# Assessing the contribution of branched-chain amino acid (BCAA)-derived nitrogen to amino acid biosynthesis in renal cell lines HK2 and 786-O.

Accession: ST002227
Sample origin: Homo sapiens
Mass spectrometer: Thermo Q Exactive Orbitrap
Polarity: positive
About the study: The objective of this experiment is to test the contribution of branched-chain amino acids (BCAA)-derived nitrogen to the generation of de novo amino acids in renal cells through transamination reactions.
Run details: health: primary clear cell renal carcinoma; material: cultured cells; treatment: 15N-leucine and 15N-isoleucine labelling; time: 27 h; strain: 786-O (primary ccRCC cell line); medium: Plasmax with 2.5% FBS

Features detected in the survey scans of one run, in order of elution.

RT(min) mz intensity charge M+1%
16.92 235.168 8.1e4 - -
16.95 98.984 9.1e5 - -
16.95 346.030 4.5e5 1 12
16.99 166.046 1.2e5 - -
16.99 233.149 9.6e4 - -
16.99 111.044 9.4e4 - -
16.99 304.229 8.1e4 - -
17.01 85.051 1.2e5 - -
17.01 254.173 8.7e4 - -
17.03 119.039 1.0e5 - -
17.03 237.169 9.3e4 - -
17.03 711.072 9.2e4 - -
17.05 277.094 9.9e4 - -
17.05 153.091 9.1e4 - -
17.05 326.991 8.0e4 - -
17.07 618.197 8.2e4 - -
17.09 140.997 1.6e5 - -
17.09 710.930 9.7e4 - -
17.12 253.179 2.8e5 - -
17.12 124.097 9.5e4 - -
17.12 706.936 8.5e4 - -
17.12 181.122 8.5e4 - -
17.14 212.086 1.4e5 - -
17.14 212.105 1.4e5 - -
17.14 173.081 1.3e5 - -
17.14 199.179 1.0e5 - -
17.14 329.024 8.7e4 - -
17.14 304.265 8.2e4 - -
17.18 364.963 7.9e4 - -
17.20 136.075 9.8e5 - -
17.20 250.050 9.7e5 1 9
17.20 170.096 1.1e5 - -
17.22 252.996 8.0e5 - -
17.22 182.023 4.7e5 - -
17.22 143.039 3.7e5 - -
17.22 234.133 3.4e5 - -
17.22 112.120 2.1e5 - -
17.22 141.091 1.5e5 - -
17.22 348.027 1.5e5 - -
17.22 167.106 1.2e5 - -
17.22 325.176 1.2e5 - -
17.22 150.026 8.3e4 - -
17.24 232.040 1.7e5 - -
17.24 129.127 1.5e5 - -
17.24 109.064 8.5e4 - -
17.29 316.187 2.3e5 - -
17.29 130.966 1.0e5 - -
17.31 137.983 6.7e5 - -
17.31 228.006 1.1e5 - -
17.31 179.010 8.0e4 - -
17.33 256.058 5.5e5 - -
17.33 216.066 4.8e5 - -
17.33 96.957 3.2e5 - -
17.33 120.972 1.2e5 - -
17.33 177.976 1.1e5 - -
17.33 208.001 1.0e5 - -
17.35 142.948 4.9e5 - -
17.35 235.080 3.7e5 - -
17.35 140.971 3.2e5 - -
17.35 296.050 2.8e5 - -
17.35 136.105 1.2e5 - -
17.35 275.103 1.1e5 - -
17.35 259.151 8.3e4 - -
17.37 215.125 8.6e5 1 12
17.37 164.929 7.3e5 - -
17.37 203.955 6.1e5 - -
17.37 136.949 6.0e5 - -
17.37 166.974 5.6e5 - -
17.37 253.058 3.1e5 - -
17.37 152.948 3.1e5 - -
17.37 239.088 2.8e5 - -
17.37 186.943 2.7e5 - -
17.37 236.072 2.4e5 - -
17.37 350.229 2.4e5 - -
17.37 204.922 1.6e5 - -
17.39 162.928 8.0e5 - -
17.39 173.078 3.1e5 - -
17.39 352.983 2.2e5 - -
17.39 301.140 1.4e5 - -
17.39 154.946 1.4e5 - -
17.39 158.086 1.2e5 - -
17.41 128.970 8.3e5 - -
17.41 186.911 4.3e5 - -
17.41 242.913 4.3e5 - -
17.41 199.093 2.2e5 - -
17.41 213.109 2.1e5 - -
17.41 352.874 2.0e5 - -
17.41 418.846 1.4e5 - -
17.43 350.986 6.1e5 - -
17.43 226.904 5.6e5 - -
17.43 414.848 5.0e5 - -
17.43 480.820 3.5e5 - -
17.43 252.024 2.7e5 - -
17.43 229.140 2.5e5 - -
17.43 128.929 2.1e5 - -
17.43 454.841 2.0e5 - -
17.43 358.879 1.9e5 - -
17.43 261.130 9.6e4 - -
17.46 308.885 1.0e6 - -
17.46 234.907 5.9e5 - -
17.46 186.956 3.7e5 - -
17.46 266.896 3.3e5 - -
17.46 546.792 3.2e5 - -
17.46 292.907 2.2e5 - -
17.46 718.801 2.2e5 - -
17.46 696.848 2.2e5 - -
17.46 440.828 1.9e5 - -
17.46 359.895 1.9e5 - -
17.48 128.994 8.2e5 - -
17.48 381.902 6.6e5 - -
17.48 128.941 4.7e5 - -
17.48 705.835 4.0e5 - -
17.48 665.817 3.9e5 - -
17.48 611.867 3.9e5 - -
17.48 236.932 2.8e5 - -
17.48 234.933 2.6e5 - -
17.48 349.195 2.4e5 - -
17.48 408.868 1.4e5 - -
17.48 625.799 1.1e5 - -
17.48 687.801 1.1e5 - -
17.50 685.827 7.7e5 - -
17.50 374.856 6.4e5 - -
17.50 348.989 6.1e5 - -
17.50 623.827 5.4e5 - -
17.50 727.818 4.7e5 - -
17.50 707.809 4.0e5 - -
17.50 316.920 3.3e5 - -
17.50 426.867 3.1e5 - -
17.50 519.836 3.1e5 - -
17.50 550.836 3.0e5 - -
17.50 586.784 2.5e5 - -
17.50 561.827 2.2e5 - -
17.50 504.848 1.1e5 - -
17.50 422.883 8.6e4 - -
17.52 643.836 8.6e5 - -
17.52 696.818 6.6e5 - -
17.52 227.124 5.0e5 - -
17.52 302.904 4.6e5 - -
17.52 581.836 4.5e5 - -
17.52 698.763 4.5e5 - -
17.52 273.166 4.0e5 - -
17.52 656.800 3.2e5 - -
17.52 213.145 3.0e5 - -
17.52 142.966 3.0e5 - -
17.52 292.920 2.9e5 - -
17.52 541.818 2.9e5 - -
17.52 634.817 2.7e5 - -
17.52 621.854 2.6e5 - -
17.52 248.930 2.6e5 - -
17.52 211.951 2.2e5 - -
17.52 667.790 2.0e5 - -
17.52 342.896 1.4e5 - -
17.52 360.895 7.9e4 - -
17.54 209.972 7.8e5 - -
17.54 105.042 6.9e5 - -
17.54 612.836 6.5e5 - -
17.54 742.754 6.0e5 - -
17.54 601.845 5.0e5 - -
17.54 663.845 3.6e5 - -
17.54 382.903 3.1e5 - -
17.54 104.008 2.9e5 - -
17.54 250.948 2.6e5 - -
17.54 559.854 2.6e5 - -
17.54 180.963 2.4e5 - -
17.54 747.826 2.2e5 - -
17.54 644.338 2.2e5 - -
17.54 603.817 2.0e5 - -
17.56 674.836 7.9e5 - -
17.56 102.974 7.9e5 - -
17.56 234.929 7.3e5 - -
17.56 171.098 6.9e5 - -
17.56 128.912 6.9e5 - -
17.56 274.925 4.8e5 - -
17.56 317.915 4.6e5 - -
17.56 590.854 4.3e5 - -
17.56 168.953 4.0e5 - -
17.56 234.901 3.0e5 - -
17.56 145.980 2.3e5 - -
17.56 675.337 2.2e5 - -
17.56 528.853 2.1e5 - -
17.56 251.943 2.1e5 - -
17.56 356.912 2.1e5 - -
17.56 235.014 1.4e5 - -
17.56 312.906 1.1e5 - -
17.56 275.033 9.9e4 - -
17.56 378.878 9.8e4 - -
17.56 91.988 8.7e4 - -
17.58 128.970 9.2e5 - -
17.58 170.950 5.7e5 - -
17.58 425.866 5.7e5 - -
17.58 593.830 3.1e5 1 35
17.58 572.849 3.0e5 - -
17.58 693.813 2.8e5 - -
17.58 257.135 2.2e5 - -
17.58 147.998 2.2e5 - -
17.58 104.992 1.9e5 - -
17.58 735.805 1.8e5 - -
17.58 612.867 1.7e5 - -
17.58 510.849 1.0e5 - -
17.58 415.166 9.3e4 - -
